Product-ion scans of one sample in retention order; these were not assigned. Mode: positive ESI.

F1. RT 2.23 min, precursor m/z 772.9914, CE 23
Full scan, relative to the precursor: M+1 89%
ions <- data.frame(x = c(80.9480, 89.8830, 113.0718, 196.8653, 490.1200, 552.2934, 599.1149),
  rel = c(391, 95, 126, 127, 87, 94, 999))

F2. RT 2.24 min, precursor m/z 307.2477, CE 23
ions <- data.frame(x = c(63.0481, 149.8782, 192.8741, 202.0656, 229.7899, 269.0468, 278.9836, 292.9995),
  rel = c(349, 303, 366, 544, 284, 306, 323, 999))

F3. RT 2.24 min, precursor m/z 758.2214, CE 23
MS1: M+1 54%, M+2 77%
ions <- data.frame(x = c(117.0911, 149.0454, 168.8889, 184.9070, 193.0498, 228.2475, 247.1902, 281.0526, 293.0779, 299.0623, 300.0635, 301.0593, 335.7318, 359.0277, 362.0280, 430.0896, 432.0877, 439.7130, 506.1080, 550.6555, 555.5287, 593.7408, 599.1183, 632.2491, 703.0955, 726.1511),
  rel = c(359, 384, 401, 314, 346, 280, 360, 347, 304, 848, 637, 644, 310, 383, 367, 519, 485, 323, 742, 299, 281, 320, 999, 322, 340, 377))

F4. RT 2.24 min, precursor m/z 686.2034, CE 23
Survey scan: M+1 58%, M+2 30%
ions <- data.frame(x = c(82.1113, 95.8695, 170.8347, 195.0505, 240.0988, 355.0691, 356.0714, 357.0676, 360.0281, 361.0260, 362.0309, 429.0883, 430.0889, 431.0876, 432.0854, 439.1097),
  rel = c(204, 190, 201, 198, 199, 368, 533, 351, 386, 330, 214, 342, 776, 983, 999, 202))

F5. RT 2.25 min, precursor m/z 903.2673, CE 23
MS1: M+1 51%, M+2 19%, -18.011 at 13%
ions <- data.frame(x = c(154.9402, 154.9838, 196.9227, 199.1269, 327.1407, 452.7480, 453.9364, 599.1160, 600.1165, 649.5286),
  rel = c(104, 114, 113, 123, 673, 139, 123, 999, 196, 121))

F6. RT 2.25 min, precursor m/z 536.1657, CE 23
ions <- data.frame(x = c(71.9644, 281.0531, 299.0622, 341.0609, 359.0290, 362.7876, 415.0367, 503.1058),
  rel = c(175, 249, 999, 203, 235, 176, 372, 290))

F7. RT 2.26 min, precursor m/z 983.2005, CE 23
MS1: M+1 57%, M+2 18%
ions <- data.frame(x = c(106.1210, 408.0801, 457.6653, 599.1146, 600.1208, 601.1235, 638.1325, 684.8080),
  rel = c(150, 167, 96, 999, 542, 559, 114, 137))

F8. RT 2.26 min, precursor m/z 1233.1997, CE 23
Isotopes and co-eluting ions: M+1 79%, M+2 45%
ions <- data.frame(x = c(137.0689, 193.0498, 237.0762, 386.0954, 429.1179, 599.1154, 600.1190, 621.1622, 637.6953, 643.1436, 657.0779, 813.1999, 1006.2513, 1141.9398, 1198.2904),
  rel = c(21, 29, 60, 24, 58, 999, 152, 24, 20, 26, 74, 24, 37, 24, 27))

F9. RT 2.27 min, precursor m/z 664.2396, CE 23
ions <- data.frame(x = c(193.0498, 215.8116, 375.3911, 494.9534, 504.1353, 577.1344, 621.1614),
  rel = c(546, 220, 209, 263, 250, 999, 355))

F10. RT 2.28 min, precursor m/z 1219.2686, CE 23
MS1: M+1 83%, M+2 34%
ions <- data.frame(x = c(171.2142, 181.8625, 309.1417, 367.2121, 413.2620, 599.1156, 600.1196, 601.1251, 643.1412, 644.1485, 764.9311, 1182.9424),
  rel = c(26, 25, 29, 27, 31, 764, 183, 29, 999, 30, 28, 29))

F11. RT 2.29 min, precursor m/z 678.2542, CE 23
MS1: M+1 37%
ions <- data.frame(x = c(113.9200, 167.0113, 550.3005, 575.2007, 598.7919),
  rel = c(992, 833, 981, 858, 999))

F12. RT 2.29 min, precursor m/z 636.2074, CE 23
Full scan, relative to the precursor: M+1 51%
ions <- data.frame(x = c(156.1171, 473.2474, 562.1092),
  rel = c(993, 924, 999))

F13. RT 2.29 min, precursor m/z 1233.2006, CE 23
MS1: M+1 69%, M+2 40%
ions <- data.frame(x = c(146.0670, 200.9038, 202.0887, 599.0586, 599.1157, 600.1201, 601.1213, 602.1302, 638.0459, 659.0784, 661.0859, 705.0768, 741.1870, 778.7188, 1008.6122, 1009.9001, 1121.5114),
  rel = c(44, 44, 75, 80, 999, 548, 89, 55, 56, 51, 160, 50, 41, 44, 46, 49, 49))

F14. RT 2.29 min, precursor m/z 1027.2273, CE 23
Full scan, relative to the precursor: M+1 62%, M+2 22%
ions <- data.frame(x = c(126.9378, 180.1962, 259.2248, 306.7661, 409.8939, 443.0475, 451.1007, 471.1525, 599.1151, 600.1215, 622.0195),
  rel = c(59, 69, 64, 133, 64, 78, 87, 62, 999, 263, 62))

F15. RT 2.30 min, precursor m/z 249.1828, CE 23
ions <- data.frame(x = c(121.8879, 146.9304, 167.0108, 231.1737, 249.1827),
  rel = c(13, 14, 13, 13, 999))

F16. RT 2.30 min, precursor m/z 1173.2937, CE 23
ions <- data.frame(x = c(123.8490, 167.8664, 250.0839, 267.7365, 319.9960, 599.1153, 600.1177, 601.1215, 652.8510, 831.6165),
  rel = c(56, 52, 59, 70, 58, 999, 307, 64, 66, 71))

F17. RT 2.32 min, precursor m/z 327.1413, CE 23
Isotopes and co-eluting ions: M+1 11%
ions <- data.frame(x = c(271.0791, 327.1413),
  rel = c(16, 999))

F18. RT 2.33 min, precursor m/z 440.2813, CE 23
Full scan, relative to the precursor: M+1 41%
ions <- data.frame(x = c(63.9354, 86.9443, 310.1333, 311.1296, 425.9531, 426.9496, 440.2809),
  rel = c(22, 21, 42, 999, 28, 26, 128))

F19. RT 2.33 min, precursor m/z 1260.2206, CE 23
ions <- data.frame(x = c(251.8133, 290.0089, 337.1017, 366.1977, 373.0525, 388.3166, 599.1155, 600.1184, 601.1238, 651.8265, 673.8306, 728.4011),
  rel = c(37, 29, 34, 31, 32, 33, 999, 195, 64, 38, 33, 36))

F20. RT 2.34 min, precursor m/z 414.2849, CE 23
ions <- data.frame(x = c(65.3341, 107.6353, 162.5501, 192.3397, 234.0763, 265.5673),
  rel = c(970, 903, 852, 985, 966, 999))

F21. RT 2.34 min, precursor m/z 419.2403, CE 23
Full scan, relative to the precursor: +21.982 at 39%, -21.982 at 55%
ions <- data.frame(x = c(89.0180, 93.9316, 100.0342, 128.9162, 161.1497, 177.1702, 343.2005, 347.2987, 419.2403),
  rel = c(7, 6, 6, 8, 6, 6, 6, 7, 999))

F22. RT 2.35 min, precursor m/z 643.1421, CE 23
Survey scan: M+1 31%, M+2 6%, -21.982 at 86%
ions <- data.frame(x = c(643.1414),
  rel = c(999))

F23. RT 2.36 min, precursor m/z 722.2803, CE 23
ions <- data.frame(x = c(87.0062, 102.1278, 154.1469, 305.2530, 491.7810, 599.1147, 600.1208, 602.1279, 615.2523),
  rel = c(122, 251, 147, 119, 170, 225, 999, 161, 150))

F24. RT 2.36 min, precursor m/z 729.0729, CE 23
ions <- data.frame(x = c(106.0665, 194.9385, 211.1052, 316.7422, 349.7856, 599.1156, 600.1187),
  rel = c(24, 28, 25, 24, 27, 999, 44))

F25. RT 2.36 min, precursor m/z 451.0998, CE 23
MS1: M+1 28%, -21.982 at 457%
ions <- data.frame(x = c(451.0997),
  rel = c(999))

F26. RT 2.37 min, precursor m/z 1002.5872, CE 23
ions <- data.frame(x = c(121.9264, 202.0887, 250.8041, 252.8006, 282.9799, 414.3522, 575.4119, 599.1155, 600.1217, 601.1225, 708.8042, 880.7535),
  rel = c(79, 148, 104, 90, 77, 74, 94, 999, 344, 76, 86, 71))

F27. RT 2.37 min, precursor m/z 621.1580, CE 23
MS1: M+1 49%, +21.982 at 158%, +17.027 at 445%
ions <- data.frame(x = c(149.0233, 193.0495, 237.0756, 577.1335, 621.1592),
  rel = c(20, 76, 20, 131, 999))

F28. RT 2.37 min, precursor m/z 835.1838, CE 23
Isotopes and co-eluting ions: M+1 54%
ions <- data.frame(x = c(115.0535, 154.9866, 176.1019, 202.0658, 258.8359, 271.0830, 295.0247, 329.2263, 355.0727, 356.0722, 357.0705, 464.8788, 489.0160, 599.1168, 600.1189, 835.1845),
  rel = c(8, 7, 8, 14, 24, 10, 8, 9, 11, 13, 12, 9, 9, 58, 16, 999))

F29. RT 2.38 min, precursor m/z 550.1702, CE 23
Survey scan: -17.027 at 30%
ions <- data.frame(x = c(102.6494, 105.1995, 121.9832, 161.2184, 184.4446, 250.6357, 533.1435),
  rel = c(133, 144, 137, 144, 125, 148, 999))

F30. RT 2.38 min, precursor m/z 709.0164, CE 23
ions <- data.frame(x = c(161.0209, 323.7432, 442.1534, 479.9713, 511.0126, 584.3278, 599.1155, 651.0594, 709.0157),
  rel = c(23, 24, 26, 28, 27, 24, 999, 126, 401))

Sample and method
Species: Homo sapiens
Acquired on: Thermo Orbitrap Exploris 240
Preparation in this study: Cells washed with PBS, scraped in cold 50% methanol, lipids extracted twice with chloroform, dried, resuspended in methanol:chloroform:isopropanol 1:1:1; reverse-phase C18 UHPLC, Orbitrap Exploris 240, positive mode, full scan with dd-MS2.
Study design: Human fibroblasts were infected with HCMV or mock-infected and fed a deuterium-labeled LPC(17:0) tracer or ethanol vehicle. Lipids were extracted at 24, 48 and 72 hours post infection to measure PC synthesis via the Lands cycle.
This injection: material: cultured fibroblast cells; treatment: HCMV infection (TB40/E-GFP); strain: HFF-hTERT fibroblasts; time: 48 hours post infection
Study: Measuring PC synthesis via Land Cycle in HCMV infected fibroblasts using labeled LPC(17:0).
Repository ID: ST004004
